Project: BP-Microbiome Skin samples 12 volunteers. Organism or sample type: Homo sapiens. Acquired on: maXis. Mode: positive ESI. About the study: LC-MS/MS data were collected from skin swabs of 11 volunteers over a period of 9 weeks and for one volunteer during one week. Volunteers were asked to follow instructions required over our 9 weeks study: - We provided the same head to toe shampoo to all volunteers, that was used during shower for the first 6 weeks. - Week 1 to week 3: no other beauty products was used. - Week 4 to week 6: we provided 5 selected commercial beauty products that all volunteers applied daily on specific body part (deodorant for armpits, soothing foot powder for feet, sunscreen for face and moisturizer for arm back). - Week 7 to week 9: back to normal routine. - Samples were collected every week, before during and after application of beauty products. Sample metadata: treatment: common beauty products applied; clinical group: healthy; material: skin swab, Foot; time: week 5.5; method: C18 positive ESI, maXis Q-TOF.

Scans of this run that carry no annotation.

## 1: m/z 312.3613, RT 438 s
312.362:100 135.049:10 97.101:10 161.098:10 210.202:8 299.079:8 178.167:7 295.907:7 123.112:7 294.292:7

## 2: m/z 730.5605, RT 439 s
730.565:100 173.156:33 530.520:30 432.328:30 261.151:29 323.221:28 728.816:27 363.154:27 175.107:26 241.113:26

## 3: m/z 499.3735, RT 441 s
326.212:100 481.361:93 95.085:86 133.087:80 480.394:79 441.237:74 217.074:73 310.322:71 349.779:71 133.105:69

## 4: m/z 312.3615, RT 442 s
312.362:100 161.097:24 135.043:12 177.049:8 136.045:4 255.223:4 80.946:4 162.100:4 293.246:4 137.032:3

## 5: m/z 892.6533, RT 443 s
892.652:100 227.203:47 133.087:40 177.111:34 665.104:21 283.182:20 603.353:20 890.982:19 344.202:19 483.233:19

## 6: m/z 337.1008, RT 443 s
337.104:100 296.157:56 198.075:53 125.094:37 321.251:37 277.213:31 335.236:30 257.195:28 165.162:20 234.162:4

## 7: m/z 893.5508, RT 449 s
313.178:100 331.188:36 604.357:30 314.180:28 836.685:18 816.555:17 451.285:17 603.363:17 119.087:16 253.180:15

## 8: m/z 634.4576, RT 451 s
634.451:100 209.128:59 177.104:52 171.139:50 332.848:50 538.342:49 285.156:48 445.383:48 133.088:47 323.251:46

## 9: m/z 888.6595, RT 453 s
888.659:100 878.404:79 886.577:71 452.235:60 310.290:53 216.163:49 691.445:49 885.844:49 813.360:48 269.172:47

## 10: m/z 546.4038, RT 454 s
546.402:100 149.058:82 544.382:34 312.296:25 449.373:23 133.089:23 466.410:22 409.229:19 105.032:19 485.290:19

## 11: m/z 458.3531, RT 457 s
458.353:100 81.073:15 391.029:13 313.143:13 383.234:12 442.318:12 443.188:12 179.113:12 299.258:12 390.849:12

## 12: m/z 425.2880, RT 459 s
425.289:100 423.336:3 242.851:2 128.963:2 80.952:2 96.921:2 417.219:2 379.028:2 401.103:2 283.199:2

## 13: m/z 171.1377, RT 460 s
130.968:100

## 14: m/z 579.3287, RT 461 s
262.997:100 180.989:74 235.003:74 328.958:70 449.197:69 505.252:61 427.773:60 519.258:60 431.341:59 144.079:54

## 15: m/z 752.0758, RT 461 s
749.413:100 298.736:82 115.112:74 743.064:74 750.416:64 311.289:56 342.195:52 289.240:50 749.571:50 291.185:49

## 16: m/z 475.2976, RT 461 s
419.236:100 364.175:72 251.052:66 363.169:60 307.110:57 475.291:56 459.332:45 95.048:42 219.123:36 442.778:36

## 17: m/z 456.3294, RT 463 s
149.061:100 299.155:71 102.071:47 411.916:47 456.329:47 163.147:46 275.187:39 125.940:38 347.759:37 429.749:36

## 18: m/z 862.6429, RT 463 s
862.642:100 757.434:31 633.913:28 131.073:26 177.118:26 116.114:23 211.235:23 222.138:22 289.172:22 535.196:21

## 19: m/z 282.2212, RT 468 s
282.221:100 139.109:12 113.136:11 255.156:10 210.128:10 119.084:9 211.157:8 185.864:7 134.097:7 262.824:6

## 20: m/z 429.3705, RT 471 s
427.339:100 411.352:81 115.109:72 106.043:56 343.199:52 385.744:51 81.075:50 231.178:45 253.196:45 121.102:44

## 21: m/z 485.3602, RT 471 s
485.362:100 482.371:42 139.079:39 95.092:38 314.276:38 127.148:36 219.093:34 161.132:33 417.222:33 363.711:33

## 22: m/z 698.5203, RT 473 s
698.512:100 277.213:75 121.100:63 239.166:55 369.253:50 295.222:48 241.148:40 175.146:39 351.258:31 247.123:31

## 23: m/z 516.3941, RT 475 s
516.393:100 149.060:35 514.372:15 121.959:9 89.061:8 105.033:8 398.745:8 360.006:8 199.126:8 197.125:8

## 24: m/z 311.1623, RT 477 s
177.055:100 161.099:44 135.041:37 123.118:33 275.201:29 101.061:26 106.950:25 184.887:22 219.862:21 256.934:21

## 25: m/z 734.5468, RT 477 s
115.114:100 291.220:65 232.187:64 140.069:60 177.157:58 203.166:55 189.128:55 533.432:54 209.137:53 175.129:52

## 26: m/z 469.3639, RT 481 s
407.328:100 409.344:70 149.063:68 469.368:67 408.330:60 205.200:53 402.250:50 177.115:50 227.233:50 239.148:50

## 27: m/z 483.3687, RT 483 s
483.368:100 481.382:18 184.900:16 142.138:12 447.467:12 109.098:11 472.285:11 127.146:11 330.994:11 189.117:10

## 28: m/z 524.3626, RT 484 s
524.361:100 522.592:39 507.431:27 522.362:26 225.116:22 381.323:20 426.257:19 449.370:19 483.361:18 517.890:18

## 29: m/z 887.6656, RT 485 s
173.152:100 115.112:62 249.206:40 231.195:35 233.175:31 887.664:28 117.091:26 289.238:22 347.273:21 232.195:20

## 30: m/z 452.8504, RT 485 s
115.112:100 173.156:68 175.136:43 117.089:42 327.226:31 233.173:28 101.096:24 231.196:22 176.164:21 87.080:20
